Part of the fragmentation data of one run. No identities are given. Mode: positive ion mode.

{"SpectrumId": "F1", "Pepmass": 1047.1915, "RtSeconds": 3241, "m_z": [569.243, 878.761, 931.731, 963.376, 971.694, 972.394, 1002.373, 1003.328, 1008.176, 1009.377, 1016.363, 1018.399, 1024.127, 1025.797, 1028.292, 1030.101, 1031.130, 1033.153, 1033.948, 1035.469, 1040.807, 1044.905], "rel_int": [0.18, 0.13, 0.12, 0.15, 0.18, 0.25, 0.51, 0.26, 0.15, 0.13, 0.32, 0.39, 0.42, 0.24, 0.29, 0.12, 0.23, 1.00, 0.29, 0.18, 0.18, 0.88]}

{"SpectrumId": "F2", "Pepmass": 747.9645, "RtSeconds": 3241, "m_z": [177.079, 221.114, 229.747, 251.733, 265.221, 273.859, 309.310, 339.393, 355.662, 378.049, 385.420, 613.168, 614.098, 694.440, 695.309, 716.985, 717.766, 729.688, 730.746, 738.047, 738.915, 739.755], "rel_int": [0.21, 0.24, 0.13, 0.18, 0.13, 0.17, 0.16, 0.12, 0.11, 0.18, 0.11, 0.62, 0.14, 0.12, 0.18, 0.12, 0.13, 0.13, 0.15, 0.84, 1.00, 0.15]}

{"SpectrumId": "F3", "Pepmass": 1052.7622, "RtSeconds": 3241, "m_z": [858.859, 983.426, 984.362, 986.434, 989.361, 990.474, 991.459, 1007.185, 1010.582, 1014.562, 1016.996, 1019.942, 1026.416, 1027.177, 1029.062, 1029.743, 1031.588, 1032.749, 1033.648, 1036.069, 1046.800, 1050.706], "rel_int": [0.31, 0.43, 1.00, 0.30, 0.26, 0.37, 0.30, 0.31, 0.27, 0.34, 0.29, 0.46, 0.60, 0.64, 0.35, 0.33, 0.76, 0.70, 0.68, 0.34, 0.40, 0.38]}

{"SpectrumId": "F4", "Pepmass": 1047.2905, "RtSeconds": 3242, "m_z": [547.465, 864.906, 878.604, 949.117, 962.576, 972.170, 1002.176, 1002.894, 1007.858, 1009.611, 1010.630, 1024.468, 1025.642, 1026.805, 1030.635, 1031.747, 1033.130, 1033.953, 1035.591, 1041.785, 1044.716, 1045.623], "rel_int": [0.18, 0.16, 0.23, 0.19, 0.15, 0.41, 0.49, 0.47, 0.16, 0.26, 0.15, 0.35, 0.16, 0.20, 0.43, 0.21, 0.55, 0.26, 0.24, 0.22, 0.91, 1.00]}

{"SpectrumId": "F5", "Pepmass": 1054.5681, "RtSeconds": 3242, "m_z": [585.353, 841.944, 878.632, 883.914, 934.375, 982.596, 991.141, 992.355, 993.183, 993.869, 994.505, 1009.618, 1010.805, 1014.947, 1026.551, 1031.742, 1033.576, 1037.165, 1041.029, 1047.907, 1051.813, 1052.552], "rel_int": [0.33, 0.21, 0.72, 0.43, 0.19, 0.71, 0.83, 0.61, 0.26, 0.88, 0.22, 0.57, 0.29, 0.22, 0.20, 0.34, 0.20, 0.36, 0.25, 0.27, 0.44, 1.00]}

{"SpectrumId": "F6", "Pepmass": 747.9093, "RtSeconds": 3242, "m_z": [177.147, 221.247, 229.780, 251.817, 265.273, 282.297, 295.898, 309.252, 355.692, 378.010, 385.364, 515.970, 613.326, 693.963, 695.017, 716.229, 717.337, 729.355, 730.235, 738.291, 739.092, 739.760], "rel_int": [0.09, 0.12, 0.08, 0.14, 0.10, 0.08, 0.08, 0.07, 0.07, 0.10, 0.08, 0.07, 0.40, 0.07, 0.10, 0.11, 0.10, 0.07, 0.08, 1.00, 0.32, 0.18]}

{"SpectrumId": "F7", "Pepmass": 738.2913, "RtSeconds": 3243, "m_z": [221.267, 229.803, 252.249, 273.875, 282.273, 295.251, 309.277, 317.660, 353.213, 354.773, 376.870, 388.477, 398.755, 449.771, 529.406, 590.904, 613.103, 613.794, 694.069, 694.978, 716.292, 717.288], "rel_int": [0.27, 0.16, 0.15, 0.32, 0.16, 0.16, 0.10, 0.11, 0.11, 0.21, 0.20, 0.10, 0.15, 0.11, 0.11, 0.10, 1.00, 0.14, 0.11, 0.33, 0.24, 0.18]}

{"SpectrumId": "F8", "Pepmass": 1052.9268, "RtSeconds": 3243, "m_z": [570.531, 765.711, 840.879, 875.865, 878.669, 879.621, 915.353, 962.492, 984.277, 990.813, 993.785, 1009.706, 1018.840, 1020.087, 1023.052, 1031.904, 1033.326, 1035.394, 1044.301, 1045.187, 1050.136, 1050.967], "rel_int": [0.36, 0.18, 0.36, 0.21, 0.59, 0.68, 0.23, 0.18, 0.41, 0.60, 0.23, 0.44, 0.77, 0.24, 0.39, 0.64, 1.00, 0.74, 0.19, 0.22, 0.67, 0.84]}

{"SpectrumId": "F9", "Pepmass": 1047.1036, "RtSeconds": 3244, "m_z": [384.400, 406.500, 547.355, 765.899, 931.648, 986.733, 1002.523, 1005.257, 1015.410, 1018.323, 1023.500, 1024.429, 1025.736, 1027.607, 1029.153, 1030.942, 1033.162, 1033.968, 1035.586, 1042.409, 1044.406, 1045.564], "rel_int": [0.34, 0.15, 0.22, 0.22, 0.18, 0.19, 0.58, 0.15, 0.25, 0.22, 0.41, 0.30, 0.26, 0.19, 0.47, 0.29, 0.68, 0.44, 0.33, 0.30, 0.46, 1.00]}

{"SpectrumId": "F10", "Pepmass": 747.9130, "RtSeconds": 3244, "m_z": [177.154, 207.801, 221.215, 251.783, 265.148, 273.817, 309.234, 317.822, 333.832, 339.268, 353.340, 376.993, 383.409, 399.669, 613.168, 614.167, 694.124, 694.920, 716.326, 717.299, 738.289, 739.235], "rel_int": [0.11, 0.05, 0.13, 0.10, 0.10, 0.10, 0.08, 0.06, 0.05, 0.07, 0.06, 0.07, 0.05, 0.05, 0.40, 0.06, 0.08, 0.05, 0.08, 0.06, 1.00, 0.42]}

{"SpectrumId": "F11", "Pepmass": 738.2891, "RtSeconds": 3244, "m_z": [177.189, 207.866, 229.849, 243.196, 296.265, 326.203, 377.029, 383.326, 398.973, 494.170, 515.617, 597.126, 604.005, 608.549, 613.053, 647.944, 652.718, 684.936, 694.215, 695.060, 695.661, 696.542], "rel_int": [0.12, 0.15, 0.12, 0.10, 0.15, 0.23, 0.27, 0.15, 0.19, 0.11, 0.14, 0.14, 0.23, 0.12, 1.00, 0.11, 0.11, 0.13, 0.18, 0.17, 0.14, 0.17]}

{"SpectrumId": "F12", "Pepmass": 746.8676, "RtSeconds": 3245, "m_z": [177.198, 207.839, 221.217, 251.845, 265.263, 295.969, 309.166, 353.362, 354.989, 355.929, 377.664, 383.346, 398.862, 399.875, 613.189, 614.069, 694.403, 695.271, 716.926, 729.630, 738.293, 739.323], "rel_int": [0.26, 0.12, 0.34, 0.20, 0.16, 0.22, 0.19, 0.19, 0.20, 0.13, 0.14, 0.17, 0.20, 0.13, 0.87, 0.13, 0.26, 0.18, 0.17, 0.16, 1.00, 0.20]}

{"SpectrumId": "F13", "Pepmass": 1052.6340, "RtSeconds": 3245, "m_z": [569.433, 685.466, 876.344, 928.823, 930.753, 983.607, 984.700, 988.685, 990.819, 992.138, 1007.301, 1008.037, 1011.223, 1014.706, 1026.059, 1027.171, 1030.882, 1032.125, 1032.813, 1034.951, 1038.781, 1050.028], "rel_int": [0.29, 0.19, 0.33, 0.20, 0.27, 0.74, 0.87, 0.28, 0.34, 0.21, 0.20, 0.20, 0.26, 0.36, 0.37, 0.34, 0.61, 0.23, 0.49, 0.53, 0.23, 1.00]}

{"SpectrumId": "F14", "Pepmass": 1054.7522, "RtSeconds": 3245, "m_z": [569.310, 585.430, 878.710, 886.642, 937.045, 982.956, 990.812, 993.955, 1009.719, 1013.367, 1018.755, 1022.494, 1025.990, 1029.483, 1030.475, 1031.736, 1033.182, 1034.347, 1036.962, 1043.645, 1052.073, 1053.115], "rel_int": [0.14, 0.16, 0.22, 0.18, 0.09, 0.21, 0.26, 1.00, 0.29, 0.10, 0.19, 0.09, 0.17, 0.16, 0.12, 0.17, 0.10, 0.09, 0.12, 0.11, 0.29, 0.47]}

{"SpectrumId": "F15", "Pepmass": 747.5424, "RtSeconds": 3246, "m_z": [221.216, 251.911, 265.313, 273.837, 282.308, 309.235, 326.330, 339.327, 353.322, 377.906, 383.272, 398.702, 613.174, 614.163, 686.026, 694.252, 716.127, 717.153, 729.946, 738.260, 739.207, 745.540], "rel_int": [0.15, 0.15, 0.12, 0.14, 0.08, 0.13, 0.09, 0.07, 0.10, 0.08, 0.09, 0.08, 0.58, 0.13, 0.08, 0.14, 0.08, 0.13, 0.12, 1.00, 0.19, 0.09]}

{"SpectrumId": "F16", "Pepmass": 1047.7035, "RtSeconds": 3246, "m_z": [384.405, 547.400, 864.723, 878.715, 963.089, 972.031, 972.769, 982.699, 983.373, 1002.462, 1009.841, 1012.939, 1019.173, 1023.724, 1025.611, 1026.330, 1029.053, 1029.882, 1033.373, 1035.557, 1045.121, 1045.879], "rel_int": [0.10, 0.14, 0.12, 0.16, 0.13, 0.22, 0.14, 0.15, 0.16, 1.00, 0.11, 0.10, 0.12, 0.10, 0.15, 0.14, 0.13, 0.11, 0.48, 0.21, 0.42, 0.39]}

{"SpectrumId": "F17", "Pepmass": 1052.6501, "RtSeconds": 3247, "m_z": [547.033, 888.824, 918.887, 982.874, 984.351, 1010.716, 1012.668, 1019.565, 1026.612, 1028.407, 1029.135, 1031.003, 1032.585, 1033.527, 1035.403, 1036.327, 1038.094, 1041.092, 1044.654, 1045.679, 1049.768, 1050.531], "rel_int": [0.22, 0.20, 0.22, 0.22, 0.58, 0.40, 0.30, 0.60, 0.42, 0.81, 0.22, 0.16, 0.21, 0.42, 0.21, 0.42, 0.62, 0.54, 0.35, 0.19, 0.40, 1.00]}

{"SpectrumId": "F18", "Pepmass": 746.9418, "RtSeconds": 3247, "m_z": [177.148, 221.157, 251.764, 265.147, 273.837, 309.296, 339.353, 355.785, 377.056, 383.355, 398.723, 399.690, 612.891, 613.641, 685.400, 694.311, 695.260, 716.310, 729.700, 730.656, 738.231, 739.283], "rel_int": [0.21, 0.24, 0.27, 0.22, 0.27, 0.18, 0.20, 0.14, 0.19, 0.17, 0.15, 0.14, 0.60, 0.41, 0.17, 0.19, 0.20, 0.21, 0.14, 0.12, 1.00, 0.22]}

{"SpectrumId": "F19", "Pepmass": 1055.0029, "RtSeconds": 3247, "m_z": [569.422, 585.444, 878.760, 886.671, 925.947, 937.470, 982.890, 991.064, 993.907, 994.800, 997.565, 1003.933, 1009.698, 1014.691, 1025.921, 1026.958, 1029.278, 1030.271, 1031.015, 1036.041, 1038.653, 1052.971], "rel_int": [0.12, 0.09, 0.29, 0.26, 0.15, 0.10, 0.45, 0.43, 1.00, 0.09, 0.08, 0.09, 0.41, 0.08, 0.13, 0.18, 0.48, 0.09, 0.12, 0.12, 0.13, 0.45]}

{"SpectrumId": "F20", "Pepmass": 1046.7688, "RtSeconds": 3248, "m_z": [384.463, 406.341, 971.963, 996.093, 1004.912, 1014.966, 1019.824, 1022.342, 1022.958, 1024.242, 1025.258, 1026.046, 1026.826, 1028.276, 1030.799, 1032.871, 1033.715, 1038.146, 1041.380, 1042.379, 1044.021, 1045.105], "rel_int": [0.18, 0.17, 0.18, 0.19, 0.17, 0.27, 0.13, 0.13, 0.21, 0.49, 0.12, 0.35, 0.32, 0.12, 0.22, 1.00, 0.46, 0.18, 0.20, 0.22, 0.33, 0.72]}

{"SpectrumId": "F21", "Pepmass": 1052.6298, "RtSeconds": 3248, "m_z": [570.147, 769.518, 839.826, 876.689, 878.579, 880.659, 984.218, 990.758, 994.718, 995.836, 1011.052, 1012.935, 1017.289, 1019.786, 1023.225, 1026.606, 1029.697, 1032.356, 1033.717, 1034.596, 1049.666, 1050.390], "rel_int": [0.33, 0.26, 0.35, 0.41, 0.42, 0.35, 0.65, 0.31, 0.61, 0.27, 0.27, 0.26, 0.35, 0.79, 0.65, 0.38, 0.53, 0.90, 0.71, 0.42, 0.57, 1.00]}

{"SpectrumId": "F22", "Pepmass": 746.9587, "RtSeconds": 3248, "m_z": [177.191, 199.244, 207.812, 221.114, 251.754, 265.299, 273.847, 309.252, 326.386, 339.318, 376.971, 378.064, 383.437, 398.758, 612.969, 613.622, 694.237, 695.233, 716.826, 729.851, 738.189, 739.240], "rel_int": [0.18, 0.14, 0.13, 0.31, 0.19, 0.19, 0.18, 0.17, 0.14, 0.16, 0.18, 0.17, 0.19, 0.16, 0.64, 0.55, 0.17, 0.16, 0.23, 0.27, 1.00, 0.21]}

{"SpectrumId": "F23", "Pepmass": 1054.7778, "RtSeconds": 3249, "m_z": [432.303, 569.506, 765.639, 841.001, 878.666, 886.765, 937.224, 969.950, 973.479, 982.594, 990.934, 991.974, 993.643, 994.375, 1009.678, 1018.159, 1029.499, 1031.415, 1033.942, 1035.728, 1047.634, 1052.566], "rel_int": [0.17, 0.33, 0.17, 0.32, 0.75, 0.51, 0.40, 0.19, 0.19, 0.24, 0.53, 0.38, 1.00, 0.68, 0.77, 0.39, 0.38, 0.30, 0.16, 0.47, 0.23, 0.67]}

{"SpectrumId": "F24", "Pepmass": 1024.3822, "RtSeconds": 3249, "m_z": [748.674, 931.718, 937.456, 950.381, 951.948, 960.585, 961.883, 979.128, 979.793, 984.833, 986.600, 988.734, 989.791, 991.864, 993.242, 995.737, 1003.973, 1005.673, 1006.771, 1012.282, 1013.417, 1021.852], "rel_int": [0.22, 0.20, 0.34, 0.25, 0.39, 0.18, 0.26, 0.34, 0.19, 1.00, 0.90, 0.93, 0.36, 0.29, 0.44, 0.34, 0.17, 0.38, 0.30, 0.18, 0.23, 0.17]}

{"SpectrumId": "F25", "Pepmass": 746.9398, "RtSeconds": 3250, "m_z": [177.155, 221.228, 229.864, 265.167, 273.756, 295.698, 309.304, 339.388, 354.770, 376.977, 378.029, 383.380, 604.704, 612.953, 613.656, 694.003, 694.907, 715.996, 716.900, 729.706, 738.208, 739.286], "rel_int": [0.21, 0.29, 0.16, 0.22, 0.22, 0.19, 0.19, 0.17, 0.13, 0.18, 0.15, 0.18, 0.17, 0.52, 0.60, 0.16, 0.26, 0.15, 0.17, 0.14, 1.00, 0.19]}

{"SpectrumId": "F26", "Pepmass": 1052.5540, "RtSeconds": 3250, "m_z": [569.515, 827.240, 913.966, 984.114, 1005.240, 1011.052, 1013.420, 1014.848, 1020.404, 1021.708, 1026.236, 1030.050, 1031.617, 1032.615, 1033.555, 1034.765, 1035.662, 1038.766, 1041.438, 1044.864, 1049.781, 1050.930], "rel_int": [0.41, 0.28, 0.25, 0.42, 0.54, 0.26, 0.41, 0.47, 0.51, 0.32, 0.49, 0.90, 0.42, 0.58, 0.26, 0.63, 0.43, 0.40, 0.36, 0.52, 0.72, 1.00]}

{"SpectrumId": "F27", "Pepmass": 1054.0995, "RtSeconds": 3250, "m_z": [585.421, 840.590, 878.925, 883.640, 934.898, 973.873, 982.629, 990.948, 1003.011, 1009.541, 1010.739, 1016.330, 1021.004, 1023.298, 1032.113, 1032.880, 1034.764, 1038.025, 1039.334, 1040.498, 1046.626, 1051.531], "rel_int": [0.28, 0.12, 0.12, 0.17, 0.21, 0.34, 0.18, 0.23, 0.12, 0.42, 0.22, 0.58, 0.18, 0.44, 0.33, 0.35, 0.22, 0.17, 0.12, 0.23, 0.25, 1.00]}

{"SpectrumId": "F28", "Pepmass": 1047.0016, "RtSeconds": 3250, "m_z": [384.369, 406.470, 547.397, 864.503, 972.180, 1002.087, 1007.772, 1012.409, 1016.097, 1018.152, 1018.858, 1023.890, 1024.651, 1026.750, 1028.975, 1029.796, 1030.617, 1033.454, 1034.107, 1038.145, 1039.814, 1044.401], "rel_int": [0.17, 0.20, 0.12, 0.13, 0.17, 0.26, 0.11, 0.11, 0.12, 0.19, 0.12, 0.36, 0.27, 0.30, 0.10, 0.13, 0.14, 0.68, 0.25, 0.15, 0.15, 1.00]}

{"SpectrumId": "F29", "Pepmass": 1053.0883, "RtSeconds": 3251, "m_z": [832.393, 879.464, 887.013, 929.276, 934.976, 992.852, 997.722, 1011.265, 1012.710, 1015.825, 1024.025, 1026.287, 1029.638, 1031.628, 1033.694, 1036.581, 1038.007, 1038.870, 1041.693, 1042.622, 1047.097, 1050.906], "rel_int": [0.28, 0.30, 0.44, 0.37, 0.30, 0.45, 0.29, 0.31, 0.60, 0.38, 0.27, 0.52, 0.82, 1.00, 0.29, 0.29, 0.39, 0.51, 0.35, 0.40, 0.35, 0.83]}

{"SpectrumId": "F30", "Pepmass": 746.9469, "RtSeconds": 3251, "m_z": [177.158, 221.189, 265.175, 273.826, 282.328, 309.316, 339.302, 353.166, 376.919, 378.053, 383.363, 398.986, 537.996, 613.183, 614.065, 694.168, 695.278, 716.229, 717.212, 729.813, 738.044, 738.768], "rel_int": [0.18, 0.30, 0.15, 0.28, 0.12, 0.14, 0.20, 0.11, 0.25, 0.13, 0.19, 0.15, 0.11, 1.00, 0.25, 0.34, 0.20, 0.18, 0.16, 0.17, 0.86, 0.51]}

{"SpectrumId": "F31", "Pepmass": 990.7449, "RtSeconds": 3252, "m_z": [416.458, 551.560, 637.618, 687.983, 707.215, 792.328, 824.844, 828.064, 909.805, 929.189, 929.828, 944.665, 952.379, 956.088, 956.966, 963.523, 966.448, 973.121, 979.512, 980.863, 983.477, 989.179], "rel_int": [0.17, 0.14, 0.15, 0.17, 0.15, 0.19, 0.12, 0.16, 0.13, 0.15, 0.19, 0.24, 0.17, 1.00, 0.22, 0.11, 0.25, 0.17, 0.18, 0.19, 0.16, 0.46]}

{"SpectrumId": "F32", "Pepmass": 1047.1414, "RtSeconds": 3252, "m_z": [384.300, 878.692, 971.664, 972.302, 982.932, 1002.288, 1003.227, 1010.720, 1016.012, 1019.225, 1024.526, 1025.685, 1027.974, 1028.711, 1029.713, 1030.792, 1032.606, 1033.713, 1035.735, 1040.796, 1042.019, 1044.912], "rel_int": [0.17, 0.14, 0.16, 0.16, 0.31, 0.23, 0.40, 0.17, 0.13, 0.35, 0.34, 0.35, 0.35, 0.17, 0.29, 0.28, 0.61, 0.51, 0.36, 0.23, 0.20, 1.00]}

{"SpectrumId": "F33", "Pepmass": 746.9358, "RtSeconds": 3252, "m_z": [177.155, 221.159, 251.764, 265.119, 273.746, 309.254, 353.339, 354.654, 377.001, 383.323, 398.812, 471.858, 613.118, 613.997, 663.227, 694.194, 695.300, 716.067, 716.841, 729.634, 738.106, 738.724], "rel_int": [0.19, 0.25, 0.31, 0.19, 0.24, 0.14, 0.16, 0.14, 0.15, 0.15, 0.17, 0.11, 1.00, 0.16, 0.13, 0.26, 0.12, 0.14, 0.21, 0.19, 0.83, 0.40]}

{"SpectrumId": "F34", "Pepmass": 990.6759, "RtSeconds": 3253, "m_z": [693.288, 856.196, 878.761, 913.596, 918.463, 921.796, 929.828, 930.731, 938.948, 945.896, 950.167, 951.535, 955.541, 960.958, 964.102, 968.820, 970.227, 971.074, 974.881, 982.648, 983.697, 988.707], "rel_int": [0.40, 0.40, 0.28, 0.31, 0.35, 0.28, 0.31, 0.34, 0.30, 0.34, 0.33, 0.45, 1.00, 0.43, 0.29, 0.34, 0.41, 0.89, 0.68, 0.28, 0.27, 0.90]}

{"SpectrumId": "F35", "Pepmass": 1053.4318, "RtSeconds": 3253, "m_z": [585.307, 749.796, 830.086, 839.937, 878.630, 990.547, 992.831, 1008.251, 1009.911, 1014.595, 1015.997, 1022.034, 1027.498, 1028.707, 1031.522, 1032.826, 1033.842, 1035.145, 1035.751, 1038.099, 1050.746, 1051.752], "rel_int": [0.25, 0.25, 0.27, 0.75, 0.31, 0.57, 0.75, 0.30, 0.25, 0.27, 0.93, 0.25, 0.44, 0.35, 0.85, 0.50, 0.67, 0.37, 0.86, 0.36, 1.00, 1.00]}

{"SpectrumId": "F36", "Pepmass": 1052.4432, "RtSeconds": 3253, "m_z": [817.833, 982.907, 986.537, 989.612, 990.711, 1006.021, 1008.729, 1010.796, 1013.329, 1019.460, 1026.282, 1028.088, 1029.159, 1032.857, 1033.690, 1034.484, 1036.499, 1037.752, 1038.852, 1043.964, 1049.846, 1050.745], "rel_int": [0.28, 0.40, 0.42, 0.28, 0.32, 0.31, 0.36, 0.86, 0.39, 0.50, 0.55, 0.35, 0.84, 0.60, 0.44, 0.28, 0.52, 0.71, 0.80, 0.47, 1.00, 0.37]}

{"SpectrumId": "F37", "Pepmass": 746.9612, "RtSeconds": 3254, "m_z": [177.210, 221.192, 251.873, 265.235, 309.328, 317.943, 339.330, 353.405, 376.821, 383.402, 420.838, 471.915, 559.810, 603.969, 613.160, 614.054, 694.368, 715.958, 716.768, 729.828, 738.234, 739.239], "rel_int": [0.21, 0.21, 0.19, 0.13, 0.11, 0.13, 0.18, 0.13, 0.19, 0.12, 0.16, 0.12, 0.10, 0.11, 0.78, 0.14, 0.30, 0.21, 0.13, 0.13, 1.00, 0.16]}

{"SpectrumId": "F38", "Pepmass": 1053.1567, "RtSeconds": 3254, "m_z": [766.209, 839.837, 841.065, 876.227, 878.867, 931.190, 933.588, 990.719, 991.776, 997.357, 1025.280, 1027.205, 1030.662, 1031.476, 1032.226, 1033.093, 1034.645, 1035.429, 1036.895, 1038.269, 1050.254, 1051.178], "rel_int": [0.26, 0.18, 0.16, 0.18, 0.25, 0.19, 0.21, 0.56, 0.23, 0.15, 0.26, 0.16, 0.16, 0.55, 0.23, 0.16, 0.19, 0.15, 0.25, 0.39, 0.30, 1.00]}

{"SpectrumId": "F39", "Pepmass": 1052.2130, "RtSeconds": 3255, "m_z": [569.344, 878.698, 880.740, 983.498, 984.368, 985.027, 996.314, 1008.116, 1014.035, 1018.247, 1019.751, 1023.080, 1026.126, 1027.015, 1028.541, 1029.181, 1030.531, 1032.516, 1034.343, 1035.340, 1036.993, 1049.781], "rel_int": [0.48, 0.34, 0.27, 0.22, 0.68, 0.24, 0.22, 0.21, 0.24, 0.24, 0.30, 0.29, 0.55, 0.35, 0.55, 0.20, 0.46, 0.34, 0.19, 0.32, 0.38, 1.00]}

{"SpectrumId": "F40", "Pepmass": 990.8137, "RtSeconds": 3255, "m_z": [406.403, 606.814, 619.199, 663.911, 709.531, 715.422, 758.544, 878.606, 890.717, 893.817, 908.898, 927.984, 929.800, 944.169, 955.750, 956.862, 970.395, 971.580, 972.568, 977.120, 979.850, 988.817], "rel_int": [0.29, 0.19, 0.09, 0.10, 0.26, 0.09, 0.10, 0.14, 0.20, 0.15, 0.08, 0.32, 0.35, 0.10, 1.00, 0.33, 0.14, 0.53, 0.22, 0.38, 0.21, 0.30]}

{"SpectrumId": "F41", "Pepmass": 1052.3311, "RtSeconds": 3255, "m_z": [570.392, 876.039, 880.671, 882.204, 887.195, 983.838, 984.636, 990.601, 1011.272, 1014.674, 1015.613, 1019.190, 1022.505, 1029.392, 1030.383, 1032.581, 1034.160, 1036.388, 1037.519, 1044.129, 1049.907, 1050.706], "rel_int": [0.39, 0.51, 0.38, 0.51, 0.36, 0.43, 0.85, 0.42, 0.52, 0.77, 0.78, 0.60, 0.53, 0.68, 0.42, 0.90, 1.00, 0.37, 0.69, 0.40, 0.56, 0.35]}

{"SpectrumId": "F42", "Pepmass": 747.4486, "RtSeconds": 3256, "m_z": [177.230, 221.186, 243.091, 265.242, 273.911, 309.329, 326.276, 339.378, 353.302, 377.009, 383.236, 604.573, 612.933, 613.694, 640.939, 694.345, 695.343, 715.979, 716.919, 729.778, 738.087, 738.870], "rel_int": [0.21, 0.20, 0.08, 0.16, 0.17, 0.13, 0.10, 0.11, 0.12, 0.19, 0.10, 0.09, 0.40, 0.46, 0.09, 0.20, 0.10, 0.09, 0.18, 0.10, 1.00, 0.74]}

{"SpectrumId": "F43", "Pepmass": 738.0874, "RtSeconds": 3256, "m_z": [177.217, 221.273, 229.849, 265.039, 273.806, 282.237, 309.110, 333.052, 354.834, 361.872, 398.947, 442.794, 485.387, 531.637, 604.831, 612.936, 613.573, 618.939, 694.145, 694.756, 716.228, 716.920], "rel_int": [0.44, 0.67, 0.28, 0.33, 0.45, 0.21, 0.30, 0.37, 0.78, 0.24, 0.26, 0.23, 0.26, 0.26, 0.21, 1.00, 0.51, 0.28, 0.37, 0.23, 0.41, 0.25]}

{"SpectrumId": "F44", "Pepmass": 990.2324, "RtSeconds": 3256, "m_z": [365.350, 406.479, 653.622, 691.811, 777.558, 872.790, 885.317, 888.396, 891.296, 904.424, 926.720, 936.975, 943.521, 950.491, 954.893, 963.142, 964.700, 970.894, 974.082, 979.185, 979.916, 987.880], "rel_int": [0.32, 0.69, 0.39, 0.33, 0.31, 0.28, 0.39, 0.41, 0.32, 0.48, 0.37, 0.42, 1.00, 0.46, 0.28, 0.60, 0.57, 0.39, 0.66, 0.36, 0.39, 0.58]}

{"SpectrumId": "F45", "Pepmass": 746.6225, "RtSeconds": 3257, "m_z": [221.155, 251.754, 265.253, 273.753, 282.281, 309.284, 326.366, 339.321, 353.295, 354.700, 355.655, 376.910, 383.358, 421.010, 612.925, 613.726, 694.533, 696.586, 716.065, 716.787, 729.773, 738.258], "rel_int": [0.34, 0.24, 0.20, 0.20, 0.14, 0.18, 0.12, 0.26, 0.15, 0.21, 0.15, 0.17, 0.17, 0.14, 0.77, 0.64, 0.33, 0.11, 0.19, 0.24, 0.19, 1.00]}

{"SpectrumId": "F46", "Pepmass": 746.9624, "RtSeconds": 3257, "m_z": [177.167, 221.109, 265.252, 273.811, 309.163, 326.323, 353.283, 376.955, 383.313, 397.262, 398.658, 612.876, 613.677, 684.896, 694.257, 695.191, 696.601, 716.135, 716.849, 729.703, 737.989, 738.711], "rel_int": [0.23, 0.29, 0.22, 0.42, 0.18, 0.11, 0.16, 0.27, 0.16, 0.11, 0.22, 0.60, 0.49, 0.11, 0.37, 0.11, 0.12, 0.20, 0.23, 0.14, 1.00, 0.62]}

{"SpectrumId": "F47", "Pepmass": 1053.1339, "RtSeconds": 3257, "m_z": [309.253, 387.139, 585.399, 839.770, 984.270, 984.928, 990.725, 1002.185, 1009.134, 1019.378, 1020.284, 1021.233, 1029.096, 1032.284, 1033.215, 1034.699, 1035.647, 1037.197, 1038.257, 1039.101, 1041.384, 1050.635], "rel_int": [0.11, 0.11, 0.21, 0.13, 0.16, 0.15, 0.19, 0.18, 0.33, 0.11, 0.15, 0.22, 0.14, 1.00, 0.25, 0.22, 0.59, 0.22, 0.18, 0.26, 0.24, 0.44]}

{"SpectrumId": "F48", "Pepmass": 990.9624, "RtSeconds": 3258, "m_z": [406.397, 407.380, 593.580, 645.467, 689.881, 719.840, 753.293, 897.812, 917.605, 928.220, 929.820, 933.239, 947.186, 954.533, 956.463, 971.761, 972.957, 973.932, 974.678, 977.343, 988.785, 990.956], "rel_int": [0.64, 0.34, 0.28, 0.39, 0.29, 0.39, 0.34, 0.28, 0.47, 0.50, 1.00, 0.35, 0.54, 0.81, 0.32, 0.36, 0.57, 0.67, 0.46, 0.49, 0.97, 0.69]}

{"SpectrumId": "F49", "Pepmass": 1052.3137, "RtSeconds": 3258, "m_z": [569.686, 839.698, 857.143, 858.094, 877.000, 878.631, 920.498, 931.534, 978.674, 983.307, 984.045, 989.256, 1020.218, 1025.827, 1026.670, 1032.042, 1032.812, 1034.768, 1035.563, 1036.812, 1039.281, 1049.957], "rel_int": [0.22, 0.21, 0.20, 0.16, 0.25, 0.22, 0.15, 0.17, 0.22, 0.32, 0.15, 0.15, 0.19, 0.47, 0.53, 0.69, 0.26, 0.48, 0.23, 0.25, 0.24, 1.00]}

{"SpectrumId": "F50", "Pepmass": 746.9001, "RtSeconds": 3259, "m_z": [177.082, 221.257, 229.829, 265.312, 273.703, 295.807, 309.352, 339.279, 353.349, 354.808, 376.778, 398.747, 420.921, 442.781, 612.925, 613.584, 694.184, 716.396, 729.539, 730.379, 738.079, 738.731], "rel_int": [0.18, 0.26, 0.16, 0.24, 0.21, 0.19, 0.15, 0.23, 0.16, 0.22, 0.18, 0.15, 0.14, 0.14, 0.60, 0.57, 0.32, 0.31, 0.14, 0.15, 1.00, 0.45]}

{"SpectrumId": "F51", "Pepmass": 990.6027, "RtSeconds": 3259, "m_z": [406.235, 606.344, 711.745, 715.442, 870.564, 897.803, 944.589, 946.011, 950.393, 953.474, 955.541, 956.441, 957.502, 958.539, 959.935, 968.605, 970.522, 971.987, 972.895, 973.662, 983.169, 988.501], "rel_int": [0.55, 0.21, 0.25, 0.36, 0.46, 0.28, 0.23, 0.25, 0.28, 0.32, 0.69, 1.00, 0.45, 0.22, 0.27, 0.23, 0.33, 0.35, 0.33, 0.27, 0.32, 0.40]}

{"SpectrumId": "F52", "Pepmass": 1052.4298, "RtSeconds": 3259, "m_z": [569.615, 858.085, 877.223, 949.841, 983.377, 990.753, 993.821, 1004.689, 1005.694, 1011.468, 1013.703, 1018.764, 1019.728, 1026.333, 1029.372, 1030.366, 1032.529, 1035.479, 1039.596, 1043.807, 1049.752, 1050.753], "rel_int": [0.17, 0.13, 0.17, 0.13, 0.17, 0.13, 0.12, 0.14, 0.20, 0.13, 0.41, 0.16, 0.18, 1.00, 0.20, 0.14, 0.48, 0.28, 0.27, 0.15, 0.46, 0.45]}

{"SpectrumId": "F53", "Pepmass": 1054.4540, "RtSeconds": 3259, "m_z": [841.548, 878.648, 982.820, 991.755, 993.255, 993.866, 1009.602, 1010.737, 1019.420, 1023.824, 1025.977, 1029.427, 1030.374, 1031.812, 1033.064, 1033.868, 1036.148, 1038.515, 1040.669, 1042.506, 1052.051, 1052.870], "rel_int": [0.27, 0.28, 0.55, 0.40, 0.25, 0.94, 0.23, 0.24, 0.25, 0.24, 0.27, 0.29, 0.28, 0.69, 0.39, 0.52, 0.45, 0.32, 0.41, 0.28, 0.92, 1.00]}

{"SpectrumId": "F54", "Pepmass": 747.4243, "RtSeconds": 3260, "m_z": [177.069, 221.135, 273.814, 282.301, 295.717, 309.295, 339.390, 353.237, 377.028, 398.992, 427.834, 613.242, 614.268, 641.079, 684.982, 694.032, 694.825, 716.346, 717.256, 729.541, 738.082, 738.793], "rel_int": [0.12, 0.16, 0.15, 0.08, 0.13, 0.06, 0.10, 0.10, 0.09, 0.12, 0.06, 0.60, 0.08, 0.07, 0.06, 0.11, 0.13, 0.12, 0.09, 0.08, 1.00, 0.59]}

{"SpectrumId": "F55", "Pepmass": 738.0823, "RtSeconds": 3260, "m_z": [221.181, 243.083, 251.812, 265.221, 273.814, 282.310, 345.258, 354.943, 383.440, 470.679, 471.809, 493.858, 530.612, 537.586, 575.063, 603.735, 606.172, 613.131, 647.346, 694.424, 716.031, 723.505], "rel_int": [0.24, 0.07, 0.11, 0.14, 0.06, 0.10, 0.08, 0.07, 0.16, 0.07, 0.07, 0.11, 0.09, 0.15, 0.06, 0.19, 0.07, 1.00, 0.10, 0.06, 0.15, 0.06]}

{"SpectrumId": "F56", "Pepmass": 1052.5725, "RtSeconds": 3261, "m_z": [571.510, 585.479, 685.576, 839.726, 876.729, 888.155, 919.750, 927.105, 934.303, 957.130, 976.445, 982.131, 984.495, 1014.526, 1026.298, 1027.117, 1031.731, 1032.899, 1035.118, 1041.311, 1049.908, 1050.924], "rel_int": [0.46, 0.42, 0.63, 0.69, 0.38, 0.72, 0.44, 0.56, 0.36, 0.36, 0.84, 0.41, 0.58, 1.00, 0.67, 0.45, 0.62, 0.78, 0.58, 0.38, 0.84, 0.93]}

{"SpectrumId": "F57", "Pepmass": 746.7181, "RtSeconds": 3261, "m_z": [177.094, 221.115, 229.861, 265.273, 273.803, 309.336, 326.361, 339.343, 376.803, 398.754, 420.823, 471.980, 559.591, 612.881, 613.633, 694.225, 695.182, 716.041, 716.774, 729.690, 737.991, 738.705], "rel_int": [0.28, 0.35, 0.18, 0.18, 0.31, 0.18, 0.18, 0.25, 0.20, 0.25, 0.18, 0.17, 0.15, 0.75, 0.68, 0.37, 0.18, 0.17, 0.38, 0.24, 1.00, 0.56]}

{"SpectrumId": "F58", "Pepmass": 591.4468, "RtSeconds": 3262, "m_z": [133.055, 175.203, 177.105, 219.124, 221.151, 265.169, 283.333, 309.270, 327.339, 353.333, 371.234, 397.327, 415.307, 441.323, 459.401, 485.367, 503.437, 504.541, 529.434, 547.402, 548.525, 573.356], "rel_int": [1.00, 0.16, 0.92, 0.09, 0.53, 0.50, 0.10, 0.54, 0.17, 0.47, 0.15, 0.38, 0.12, 0.30, 0.22, 0.26, 0.79, 0.16, 0.09, 0.82, 0.20, 0.25]}

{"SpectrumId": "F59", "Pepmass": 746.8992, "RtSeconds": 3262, "m_z": [177.163, 221.204, 229.829, 265.159, 282.312, 295.674, 309.234, 353.321, 355.089, 377.081, 383.443, 398.729, 420.878, 604.593, 612.926, 613.711, 694.009, 694.703, 716.091, 716.897, 729.831, 738.267], "rel_int": [0.18, 0.28, 0.16, 0.17, 0.12, 0.15, 0.16, 0.13, 0.12, 0.22, 0.15, 0.15, 0.14, 0.12, 0.57, 0.50, 0.17, 0.14, 0.12, 0.22, 0.12, 1.00]}

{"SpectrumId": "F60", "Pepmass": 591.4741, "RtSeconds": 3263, "m_z": [133.080, 175.095, 177.144, 221.152, 223.280, 265.175, 283.260, 309.260, 327.297, 353.216, 371.344, 397.283, 415.374, 441.300, 459.366, 485.405, 503.334, 504.475, 529.306, 547.418, 548.508, 573.289], "rel_int": [0.91, 0.18, 1.00, 0.51, 0.10, 0.47, 0.11, 0.70, 0.21, 0.53, 0.24, 0.41, 0.16, 0.24, 0.21, 0.33, 0.70, 0.12, 0.11, 0.76, 0.19, 0.36]}

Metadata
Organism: Natrarchaeobius chitinivorans
Instrument: LTQ XL
This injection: material: archaeal biomass lipid extract; setting: hypersaline lake isolate
Data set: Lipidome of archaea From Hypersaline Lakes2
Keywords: amylolytic natronoarchaea, sulfur-respiring haloarchaea, hypersaline lakes, lipids, archaea
